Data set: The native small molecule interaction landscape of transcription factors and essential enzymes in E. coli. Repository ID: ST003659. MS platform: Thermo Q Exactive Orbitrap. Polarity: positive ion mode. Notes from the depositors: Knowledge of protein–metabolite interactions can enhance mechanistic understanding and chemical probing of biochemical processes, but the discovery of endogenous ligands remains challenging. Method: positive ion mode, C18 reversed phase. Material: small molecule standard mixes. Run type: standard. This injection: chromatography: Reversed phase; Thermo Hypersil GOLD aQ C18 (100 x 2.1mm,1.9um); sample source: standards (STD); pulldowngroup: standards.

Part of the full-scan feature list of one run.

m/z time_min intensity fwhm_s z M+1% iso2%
404.938 0.92 5.1e4 4 - - -
263.004 0.92 4.9e4 5 - - -
295.012 0.92 4.9e4 4 - - -
308.991 0.92 4.9e4 5 - - -
191.050 0.92 4.8e4 6 - - -
339.003 0.92 4.8e4 7 - - -
442.926 0.92 4.7e4 4 - - -
246.989 0.92 4.6e4 11 - - -
454.880 0.92 4.3e4 4 - - -
253.002 0.92 3.5e4 4 - - -
376.887 0.92 2.7e4 23 - - -
203.000 0.92 2.6e4 10 - - -
203.972 0.92 2.5e4 11 - - -
164.093 0.94 4.3e4 4 - - -
260.878 0.94 3.3e4 76 - - -
264.911 0.94 3.2e4 22 - - -
248.901 0.97 1.5e5 115 - - -
316.797 0.97 2.3e4 21 - - -
196.883 0.97 2.0e4 5 - - -
220.004 0.97 2.0e4 47 - - -
256.841 0.97 1.9e4 47 - - -
197.891 0.99 9.6e4 77 - - -
502.846 0.99 4.3e4 22 - - -
272.980 0.99 1.8e4 9 - - -
190.107 1.01 8.8e4 5 - - -
205.012 1.01 2.9e4 110 - - -
227.201 1.01 2.4e4 9 - - -
158.954 1.01 2.3e4 22 - - -
288.867 1.01 2.2e4 16 - - -
406.793 1.01 1.9e4 28 - - -
362.871 1.03 5.8e4 93 - - -
241.954 1.03 4.2e4 114 - - -
354.858 1.03 4.1e4 43 - - -
314.892 1.03 2.9e4 21 - - -
266.974 1.03 2.1e4 19 - - -
354.888 1.03 2.0e4 18 - - -
422.804 1.04 6.7e4 104 - - -
496.713 1.04 6.0e4 86 - - -
570.713 1.04 5.5e4 59 - - -
440.822 1.04 2.6e4 22 - - -
